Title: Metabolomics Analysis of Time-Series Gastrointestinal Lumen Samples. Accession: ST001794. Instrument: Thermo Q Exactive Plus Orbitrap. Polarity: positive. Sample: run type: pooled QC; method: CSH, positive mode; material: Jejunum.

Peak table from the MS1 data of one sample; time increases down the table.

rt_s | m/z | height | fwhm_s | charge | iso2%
629 | 711.6082 | 6.7e5 | 5 | 1 | 15
629 | 318.2417 | 4.4e5 | 56 | - | -
629 | 410.8578 | 1.8e5 | 18 | - | -
629 | 727.5815 | 1.7e5 | 5 | 1 | -
629 | 160.0151 | 1.6e5 | 3 | - | -
630 | 320.2574 | 6.9e5 | 137 | - | -
630 | 697.5920 | 2.6e5 | 4 | 1 | -
630 | 676.8667 | 2.6e5 | 46 | - | -
630 | 469.3307 | 1.7e5 | 2 | - | -
630 | 702.8660 | 1.5e5 | 7 | - | -
630 | 490.8717 | 1.4e5 | 4 | - | -
630 | 378.2996 | 1.2e5 | 4 | - | -
630 | 776.8139 | 1.2e5 | 5 | - | -
630 | 125.1078 | 5.6e5 | 8 | - | -
630 | 214.0712 | 3.7e5 | 4 | - | -
630 | 929.7601 | 2.1e5 | 3 | 1 | -
630 | 304.2623 | 1.7e5 | 15 | - | -
631 | 422.3281 | 1.6e5 | 7 | - | -
631 | 734.8260 | 1.3e5 | 5 | - | -
631 | 214.1509 | 6.0e5 | 5 | - | -
632 | 214.0645 | 1.4e5 | 9 | - | -
632 | 869.7021 | 1.2e5 | 5 | - | -
632 | 827.7132 | 2.4e5 | 6 | - | -
632 | 1321.1668 | 2.3e5 | 3 | - | -
632 | 196.1809 | 1.6e5 | 10 | - | -
632 | 1061.8553 | 1.5e5 | 4 | 1 | -
633 | 687.5506 | 3.5e5 | 5 | 1 | -
633 | 822.7570 | 2.6e5 | 2 | 1 | -
633 | 673.5830 | 2.2e5 | 5 | - | -
633 | 666.6215 | 2.2e5 | 7 | 1 | -
633 | 855.7354 | 2.0e5 | 4 | - | -
633 | 1320.1636 | 1.8e5 | 4 | - | -
633 | 848.7738 | 5.5e5 | 6 | 1 | 29
633 | 918.8523 | 2.2e5 | 6 | - | -
634 | 692.8377 | 1.9e5 | 17 | - | -
634 | 932.8660 | 1.5e5 | 5 | 1 | -
634 | 828.7160 | 1.4e5 | 3 | - | -
634 | 139.1235 | 7.8e5 | 3 | - | -
635 | 853.7295 | 7.0e5 | 6 | 1 | -
635 | 877.8033 | 2.3e5 | 4 | - | -
635 | 214.1131 | 1.8e5 | 16 | - | -
635 | 196.1599 | 1.5e5 | 9 | - | -
636 | 142.0044 | 4.2e5 | 19 | - | -
636 | 159.0271 | 1.5e5 | 7 | - | -
637 | 800.7172 | 8.5e5 | 4 | 1 | -
637 | 944.8685 | 8.0e5 | 4 | 1 | 28
637 | 958.8835 | 6.5e5 | 4 | 1 | 30
637 | 842.7636 | 6.2e5 | 4 | 1 | 19
637 | 895.7189 | 4.8e5 | 4 | 1 | 25
637 | 908.7706 | 4.0e5 | 5 | - | -
637 | 385.3480 | 3.7e5 | 4 | 1 | -
637 | 856.7793 | 3.5e5 | 5 | 1 | -
637 | 793.6143 | 3.4e5 | 6 | 1 | -
637 | 923.7401 | 3.0e5 | 5 | - | -
637 | 799.6963 | 2.6e5 | 2 | - | -
637 | 367.3375 | 2.4e5 | 4 | - | -
637 | 431.9188 | 1.4e5 | 2 | - | -
637 | 956.8689 | 2.3e5 | 4 | 1 | -
637 | 760.8253 | 1.3e5 | 11 | - | -
638 | 214.1504 | 6.4e5 | 3 | - | -
638 | 125.1078 | 6.2e5 | 14 | 1 | -
638 | 927.8162 | 2.9e5 | 5 | - | -
638 | 130.1617 | 2.0e5 | 7 | - | -
639 | 215.1058 | 1.5e5 | 24 | - | -
640 | 214.0329 | 8.1e5 | 8 | - | -
640 | 214.1456 | 7.7e5 | 3 | - | -
640 | 213.2288 | 2.1e5 | 5 | - | -
640 | 214.9574 | 2.0e5 | 5 | - | -
640 | 466.8871 | 1.5e5 | 3 | - | -
641 | 422.8835 | 1.8e5 | 21 | - | -
642 | 692.8374 | 1.9e5 | 21 | - | -
643 | 369.3529 | 8.4e5 | 5 | 1 | -
643 | 842.7643 | 7.1e5 | 4 | 1 | 6
643 | 801.7198 | 4.2e5 | 5 | 1 | -
643 | 725.6234 | 2.5e5 | 5 | - | -
643 | 799.6952 | 1.7e5 | 5 | - | -
643 | 828.7468 | 1.3e5 | 3 | - | -
643 | 339.3465 | 1.3e5 | 3 | - | -
643 | 682.8085 | 1.3e5 | 4 | - | -
643 | 1167.9178 | 1.2e5 | 4 | 1 | -
643 | 793.6142 | 3.7e5 | 5 | 1 | 38
643 | 619.5080 | 2.5e5 | 5 | 1 | -
643 | 198.1964 | 1.5e5 | 5 | - | -
643 | 546.8332 | 1.4e5 | 6 | - | -
643 | 856.7794 | 4.0e5 | 5 | 1 | -
644 | 214.1472 | 7.6e5 | 4 | - | -
644 | 158.0353 | 1.4e5 | 38 | - | -
644 | 159.0272 | 1.3e5 | 11 | - | -
644 | 214.0361 | 5.4e5 | 6 | - | -
644 | 726.6267 | 1.4e5 | 5 | - | -
644 | 213.2332 | 1.2e5 | 5 | - | -
645 | 352.2472 | 1.8e5 | 4 | - | -
645 | 214.1131 | 1.7e5 | 5 | - | -
646 | 214.1506 | 5.1e5 | 2 | - | -
646 | 142.0043 | 4.0e5 | 4 | - | -
646 | 217.1056 | 2.7e5 | 12 | - | -
646 | 252.0467 | 1.8e5 | 11 | - | -
647 | 744.8545 | 2.1e5 | 14 | - | -
647 | 556.8625 | 2.5e5 | 26 | - | -
647 | 430.2451 | 2.2e5 | 16 | - | -
648 | 142.0043 | 3.8e5 | 3 | - | -
648 | 893.7609 | 3.4e5 | 6 | 1 | -
648 | 173.0792 | 2.4e5 | 10 | - | -
648 | 888.8047 | 2.3e5 | 5 | 1 | 24
648 | 867.7440 | 1.9e5 | 5 | 1 | -
648 | 334.2366 | 1.6e5 | 11 | - | -
648 | 225.2101 | 4.7e5 | 189 | - | -
648 | 214.1170 | 1.8e5 | 22 | - | -
649 | 214.0679 | 2.2e5 | 12 | - | -
649 | 546.8331 | 1.3e5 | 5 | - | -
649 | 214.0304 | 6.3e5 | 5 | - | -
649 | 490.8715 | 1.4e5 | 12 | - | -
650 | 214.1448 | 5.2e5 | 5 | - | -
650 | 410.8577 | 2.1e5 | 15 | - | -
650 | 258.1508 | 2.1e5 | 11 | - | -
651 | 214.0341 | 7.8e5 | 7 | - | -
651 | 214.1061 | 6.0e5 | 21 | - | -
651 | 803.5467 | 3.8e5 | 15 | 1 | -
651 | 196.1809 | 1.8e5 | 10 | - | -
651 | 304.2622 | 1.4e5 | 9 | - | -
651 | 140.1268 | 1.3e5 | 3 | - | -
651 | 321.2608 | 1.2e5 | 7 | - | -
651 | 214.1508 | 5.1e5 | 2 | - | -
652 | 829.7286 | 3.2e5 | 5 | 1 | -
652 | 824.7736 | 2.2e5 | 4 | - | -
652 | 214.1224 | 1.3e5 | 2 | - | -
652 | 214.0645 | 1.5e5 | 4 | - | -
652 | 312.2544 | 1.3e5 | 4 | - | -
654 | 715.5816 | 1.3e5 | 4 | 1 | -
654 | 699.6078 | 5.4e5 | 4 | 1 | -
654 | 214.0713 | 3.5e5 | 23 | - | -
655 | 713.6236 | 1.9e5 | 3 | - | -
655 | 227.9561 | 1.4e5 | 6 | - | -
655 | 159.0269 | 1.3e5 | 5 | - | -
655 | 139.1235 | 7.8e5 | 21 | - | -
655 | 786.8425 | 1.3e5 | 5 | - | -
656 | 856.7483 | 3.2e5 | 5 | - | -
656 | 210.0592 | 1.5e5 | 6 | - | -
656 | 196.1594 | 1.7e5 | 16 | - | -
657 | 855.7451 | 6.6e5 | 5 | - | -
657 | 409.3844 | 6.2e5 | 6 | 1 | -
657 | 906.8405 | 5.3e5 | 5 | 1 | -
657 | 920.8670 | 3.4e5 | 4 | 1 | -
657 | 934.8813 | 3.2e5 | 4 | 1 | -
657 | 897.7343 | 3.0e5 | 6 | 1 | 39
657 | 880.8233 | 1.8e5 | 5 | - | -
657 | 236.1685 | 1.8e5 | 10 | - | -
657 | 694.6519 | 1.6e5 | 3 | - | -
658 | 220.0518 | 1.7e5 | 15 | - | -
658 | 603.5369 | 1.5e5 | 4 | 1 | -
658 | 976.7677 | 1.2e5 | 5 | - | -
658 | 910.7865 | 3.8e5 | 6 | - | -
658 | 225.7010 | 2.4e5 | 5 | - | -
658 | 944.8649 | 1.5e5 | 4 | - | -
659 | 214.1500 | 6.4e5 | 3 | - | -
659 | 214.1130 | 2.3e5 | 18 | - | -
659 | 478.3748 | 1.6e5 | 5 | - | -
659 | 159.0272 | 1.6e5 | 4 | - | -
659 | 443.4225 | 1.3e5 | 2 | - | -
660 | 225.9521 | 1.4e5 | 4 | - | -
660 | 399.3960 | 1.5e5 | 9 | - | -
660 | 350.2554 | 1.5e5 | 4 | - | -
660 | 451.3634 | 1.2e5 | 2 | - | -
661 | 1324.1955 | 8.1e5 | 3 | 1 | 30
661 | 958.8844 | 7.0e5 | 5 | 1 | -
661 | 923.7503 | 6.5e5 | 7 | 1 | 31
661 | 929.8323 | 6.2e5 | 5 | - | -
661 | 696.6681 | 5.8e5 | 2 | 1 | -
661 | 1320.2421 | 3.7e5 | 2 | 1 | -
661 | 1298.1780 | 2.9e5 | 3 | 1 | 27
661 | 1319.2393 | 2.3e5 | 4 | - | -
661 | 928.8377 | 1.7e5 | 2 | - | -
661 | 180.1602 | 1.4e5 | 5 | - | -
661 | 1558.3782 | 1.3e5 | 3 | 1 | -
661 | 917.8362 | 1.2e5 | 4 | - | -
661 | 152.1439 | 1.2e5 | 5 | - | -
661 | 197.1682 | 1.4e5 | 36 | - | -
662 | 158.0197 | 1.3e5 | 3 | - | -
662 | 689.5660 | 2.0e5 | 4 | 1 | -
662 | 624.8506 | 1.3e5 | 5 | - | -
663 | 198.1969 | 1.5e5 | 4 | - | -
663 | 334.2364 | 1.3e5 | 6 | - | -
664 | 217.1056 | 2.9e5 | 6 | - | -
664 | 130.1617 | 2.5e5 | 10 | - | -
664 | 430.2451 | 1.9e5 | 5 | - | -
664 | 804.5498 | 1.4e5 | 3 | - | -
664 | 480.8425 | 1.3e5 | 6 | - | -
664 | 214.0678 | 2.1e5 | 6 | - | -
664 | 478.8455 | 1.7e5 | 18 | - | -
664 | 214.1165 | 1.6e5 | 5 | - | -
664 | 469.3309 | 1.3e5 | 3 | - | -
665 | 173.0792 | 1.7e5 | 4 | - | -
665 | 159.0272 | 1.4e5 | 7 | - | -
665 | 215.1058 | 1.3e5 | 11 | - | -
665 | 227.2074 | 1.3e5 | 4 | - | -
665 | 803.5469 | 2.9e5 | 4 | - | -
665 | 252.0467 | 1.6e5 | 3 | - | -
665 | 258.1508 | 1.4e5 | 5 | - | -
667 | 556.8625 | 2.5e5 | 7 | - | -
667 | 1265.0686 | 2.0e5 | 5 | - | -
